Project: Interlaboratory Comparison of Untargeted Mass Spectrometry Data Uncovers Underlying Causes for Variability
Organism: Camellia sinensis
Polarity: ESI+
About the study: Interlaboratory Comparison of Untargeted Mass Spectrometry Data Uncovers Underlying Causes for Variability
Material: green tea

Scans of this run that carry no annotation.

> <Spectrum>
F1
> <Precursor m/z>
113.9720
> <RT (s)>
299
[109.9402] 28, [92.0167] 27, [79.0527] 12, [77.0375] 61,
[75.0262] 26, [74.9394] 14, [70.0658] 28, [59.0835] 16,
[59.0745] 54, [58.0654] 100

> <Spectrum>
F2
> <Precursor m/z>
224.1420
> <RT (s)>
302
[182.9646] 4, [166.0594] 8, [165.0552] 100, [141.9359] 3,
[137.9667] 3, [122.0666] 2, [121.0660] 30, [119.0501] 5,
[107.0861] 2, [101.9505] 12, [99.9700] 2, [97.9692] 4,
[94.0731] 2, [93.0705] 32, [79.0556] 6, [60.0814] 4,
[58.0647] 3

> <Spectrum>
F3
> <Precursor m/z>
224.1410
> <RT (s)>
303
[182.9614] 3, [171.1016] 2, [166.0587] 12, [165.0548] 100,
[141.9573] 3, [141.9355] 3, [138.9714] 2, [137.9644] 5,
[122.0693] 3, [121.0656] 32, [119.0508] 5, [101.9498] 11,
[99.9698] 2, [97.9679] 3, [94.0726] 4, [93.0707] 30,
[91.0557] 3, [79.0550] 6, [60.0808] 3, [58.0644] 3

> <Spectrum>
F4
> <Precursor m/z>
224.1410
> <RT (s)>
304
[166.0582] 9, [165.0551] 100, [121.0654] 31, [119.0493] 7,
[101.9504] 11, [97.9700] 8, [93.0703] 28, [79.0558] 6,
[58.0657] 6

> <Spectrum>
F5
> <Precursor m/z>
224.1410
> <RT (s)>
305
[166.0592] 10, [165.0546] 100, [142.9774] 2, [138.9722] 2,
[137.9634] 2, [122.0705] 2, [121.0654] 32, [120.0505] 2,
[119.0498] 3, [101.9507] 11, [97.9689] 4, [94.0747] 2,
[93.0703] 31, [91.0518] 3, [79.0549] 8, [60.0807] 2

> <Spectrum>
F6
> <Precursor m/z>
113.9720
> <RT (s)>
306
[102.0552] 41, [100.0737] 60, [98.9849] 47, [96.0813] 49,
[84.0045] 55, [82.0334] 53, [77.0350] 100, [72.9399] 35,
[62.9627] 70, [59.0742] 75, [58.0624] 81

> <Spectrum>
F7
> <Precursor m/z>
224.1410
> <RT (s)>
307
[166.0611] 8, [165.0556] 100, [142.9772] 3, [141.9593] 2,
[141.9358] 4, [138.9708] 3, [137.9638] 2, [122.0680] 4,
[121.0656] 28, [119.0497] 4, [101.9496] 10, [97.9690] 4,
[94.0730] 4, [93.0703] 36, [91.0591] 3, [83.0860] 2,
[79.0545] 8, [60.0812] 3, [58.0652] 5

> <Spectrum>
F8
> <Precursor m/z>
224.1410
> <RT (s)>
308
[166.0596] 11, [165.0552] 100, [141.9600] 4, [141.9351] 4,
[138.9732] 2, [137.9642] 3, [121.0655] 29, [119.0504] 8,
[101.9497] 14, [97.9707] 3, [93.0701] 37, [91.0524] 4,
[79.0544] 10, [60.0806] 5

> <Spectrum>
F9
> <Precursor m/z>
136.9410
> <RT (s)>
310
[110.0714] 4, [98.9848] 100, [98.9614] 16, [97.0420] 5,
[95.0203] 7, [93.0713] 4, [93.0603] 2, [80.9734] 23

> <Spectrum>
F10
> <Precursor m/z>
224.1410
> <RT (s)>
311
[187.1303] 15, [166.0572] 13, [165.0553] 100, [142.9803] 3,
[141.9581] 3, [141.9352] 2, [138.9700] 3, [137.9643] 3,
[121.1043] 3, [121.0650] 38, [120.0557] 2, [119.0497] 6,
[101.9501] 11, [97.9707] 3, [94.0733] 2, [93.0701] 34,
[91.0544] 3, [79.0556] 5, [60.0794] 3, [58.0651] 3

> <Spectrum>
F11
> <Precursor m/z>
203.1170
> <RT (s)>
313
[171.0376] 26, [165.9915] 57, [164.9086] 42, [162.0727] 26,
[159.0850] 42, [158.0999] 26, [148.0918] 26, [147.1179] 52,
[145.0998] 26, [135.1172] 33, [133.0992] 41, [133.0353] 31,
[124.9707] 67, [124.9615] 53, [122.9613] 30, [121.1040] 34,
[121.0618] 27, [121.0412] 54, [117.9551] 34, [113.9692] 29,
[109.0964] 100, [83.0823] 36

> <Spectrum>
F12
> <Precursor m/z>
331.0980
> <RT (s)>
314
[317.0619] 13, [316.0586] 72, [313.0724] 10, [303.0872] 8,
[301.0364] 6, [300.0564] 6, [299.0526] 28, [298.0474] 100,
[288.0634] 6, [287.0544] 5, [286.0779] 3, [285.0766] 18,
[271.0583] 11, [270.0540] 5, [253.0498] 16, [250.8806] 5

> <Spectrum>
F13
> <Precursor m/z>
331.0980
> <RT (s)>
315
[317.0617] 17, [316.0576] 88, [313.0682] 7, [303.0930] 5,
[301.0320] 6, [300.0649] 3, [299.0529] 33, [298.0475] 100,
[288.0583] 3, [287.0553] 6, [285.0765] 24, [271.0587] 9,
[270.0501] 10, [254.0500] 4, [253.0507] 13, [252.8807] 6,
[250.8805] 18, [249.8761] 9, [232.8640] 7

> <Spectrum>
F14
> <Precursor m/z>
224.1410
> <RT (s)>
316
[187.1356] 3, [182.9636] 3, [166.0579] 12, [165.0553] 100,
[137.9663] 3, [122.0708] 3, [121.0662] 26, [119.0520] 3,
[101.9509] 9, [94.0743] 3, [93.0703] 30, [91.0562] 2,
[79.0553] 5, [60.0803] 2, [58.0663] 2

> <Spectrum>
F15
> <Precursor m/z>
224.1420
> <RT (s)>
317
[166.0601] 10, [165.0557] 100, [141.9592] 3, [122.0684] 2,
[121.0652] 33, [119.0502] 8, [102.9269] 2, [101.9499] 13,
[97.9693] 4, [95.0838] 2, [94.0725] 4, [93.0705] 40,
[91.0565] 4, [79.0543] 6, [58.0641] 8

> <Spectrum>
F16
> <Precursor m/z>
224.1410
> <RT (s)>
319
[166.0594] 10, [165.0556] 100, [141.9366] 4, [137.9665] 3,
[122.0681] 4, [121.0658] 28, [119.0510] 5, [101.9501] 13,
[99.9679] 4, [97.9701] 3, [93.0705] 35, [91.0548] 3,
[79.0548] 5, [60.0812] 4, [58.0652] 4

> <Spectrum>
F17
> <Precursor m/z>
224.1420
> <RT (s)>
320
[182.9601] 2, [166.0594] 12, [165.0554] 100, [141.9340] 2,
[121.0657] 32, [119.0494] 4, [101.9498] 10, [97.9695] 3,
[94.0769] 3, [93.0702] 30, [91.0569] 3, [83.0861] 2,
[79.0542] 7, [58.0656] 5

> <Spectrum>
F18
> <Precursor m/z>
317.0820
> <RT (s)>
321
[304.0493] 6, [303.2263] 4, [303.0554] 6, [302.0541] 12,
[302.0371] 10, [291.1213] 6, [278.0646] 5, [275.0473] 3,
[274.0490] 6, [244.0752] 4, [238.8918] 4, [236.9200] 3,
[236.9086] 4, [234.9085] 100, [216.8985] 16, [175.1070] 4,
[174.0479] 4, [141.0921] 3, [139.0397] 4, [136.9319] 74,
[98.9874] 4, [81.0360] 4

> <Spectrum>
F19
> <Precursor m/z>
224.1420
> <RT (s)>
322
[208.0326] 2, [207.0310] 4, [182.9616] 2, [166.0580] 12,
[165.0557] 100, [142.9763] 4, [138.9727] 2, [137.9649] 3,
[122.0699] 4, [121.0647] 30, [119.0508] 3, [101.9518] 10,
[97.9700] 3, [94.0743] 4, [93.0709] 32, [81.0717] 2,
[79.0544] 8, [60.0809] 3, [58.0670] 4

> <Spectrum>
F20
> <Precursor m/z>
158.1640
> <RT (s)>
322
[142.0768] 5, [131.0861] 3, [119.0875] 2, [117.9620] 6,
[117.9346] 2, [116.1081] 4, [103.0944] 5, [102.0923] 100,
[96.9630] 2, [57.0690] 3

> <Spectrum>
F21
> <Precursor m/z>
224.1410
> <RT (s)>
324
[209.0275] 6, [208.0332] 17, [207.0325] 35, [192.9826] 3,
[166.0574] 10, [165.0559] 100, [141.9352] 3, [138.9726] 4,
[137.9662] 4, [122.0716] 3, [121.0649] 33, [119.0524] 2,
[102.9252] 3, [101.9498] 9, [94.0745] 2, [93.0706] 29,
[91.0538] 4, [79.0545] 6, [60.0793] 2, [58.0650] 3

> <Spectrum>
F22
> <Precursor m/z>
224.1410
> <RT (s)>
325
[209.0323] 4, [208.0328] 4, [207.0340] 20, [182.9649] 2,
[166.0582] 10, [165.0554] 100, [138.9694] 2, [137.9642] 3,
[122.0675] 5, [121.0656] 33, [119.0487] 7, [101.9497] 6,
[97.0973] 3, [93.0703] 27, [91.0559] 2, [79.0529] 9,
[60.0810] 2

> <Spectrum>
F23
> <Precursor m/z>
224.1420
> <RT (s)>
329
[182.9615] 4, [166.0594] 11, [165.0560] 100, [138.9684] 2,
[137.9646] 3, [122.0689] 3, [121.0655] 30, [119.0503] 5,
[101.9504] 11, [97.9701] 2, [95.0843] 2, [93.0707] 26,
[91.0565] 2, [79.0535] 4, [60.0806] 2, [58.0658] 3

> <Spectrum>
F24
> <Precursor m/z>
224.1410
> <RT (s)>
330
[207.0345] 2, [182.9648] 3, [166.0570] 10, [165.0549] 100,
[138.9734] 3, [137.9651] 4, [122.0696] 4, [121.0651] 25,
[119.0479] 4, [101.9510] 10, [100.1121] 4, [94.0735] 4,
[93.0700] 36, [91.0540] 2, [79.0551] 9, [60.0810] 3

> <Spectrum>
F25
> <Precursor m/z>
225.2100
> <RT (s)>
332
[166.0591] 4, [165.0555] 25, [144.1218] 3, [143.1185] 28,
[121.0654] 7, [101.9509] 6, [101.1159] 6, [100.1126] 100,
[93.0703] 9, [83.0856] 9, [61.0403] 3

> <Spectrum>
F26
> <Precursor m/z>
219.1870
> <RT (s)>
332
[207.0356] 2, [205.0882] 3, [204.1503] 5, [203.1433] 28,
[181.9537] 4, [179.1258] 2, [178.1258] 16, [163.0348] 7,
[158.1058] 2, [136.9322] 100, [135.0419] 4, [128.0656] 4,
[119.0503] 12, [118.9210] 14, [118.0409] 2, [92.0520] 4

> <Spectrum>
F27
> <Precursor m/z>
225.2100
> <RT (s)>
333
[166.0587] 3, [165.0555] 18, [144.1236] 3, [143.1186] 36,
[121.0659] 4, [101.9493] 3, [101.1166] 9, [100.1128] 100,
[93.0717] 5, [83.0856] 13

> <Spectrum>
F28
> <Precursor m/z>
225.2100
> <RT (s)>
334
[166.0595] 10, [165.0553] 73, [143.1187] 32, [122.0678] 3,
[121.0655] 20, [101.9502] 12, [101.1157] 8, [100.1130] 100,
[99.9690] 3, [94.0714] 3, [93.0704] 21, [91.0546] 2,
[83.0852] 10, [79.0555] 7, [61.0397] 3, [60.0810] 3,
[58.0668] 3

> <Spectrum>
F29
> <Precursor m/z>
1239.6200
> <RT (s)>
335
[638.4087] 8, [637.4093] 9, [626.1700] 26, [625.1577] 100,
[455.3385] 13, [437.3336] 9, [389.3181] 7, [163.0667] 16

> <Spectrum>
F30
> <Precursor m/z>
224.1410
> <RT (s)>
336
[182.9631] 3, [166.0581] 7, [165.0554] 100, [143.1195] 12,
[121.0657] 23, [119.0487] 4, [101.9507] 6, [101.1141] 2,
[100.1124] 30, [93.0702] 28, [91.0546] 2, [83.0869] 6,
[79.0546] 8, [60.0821] 3, [58.0651] 3
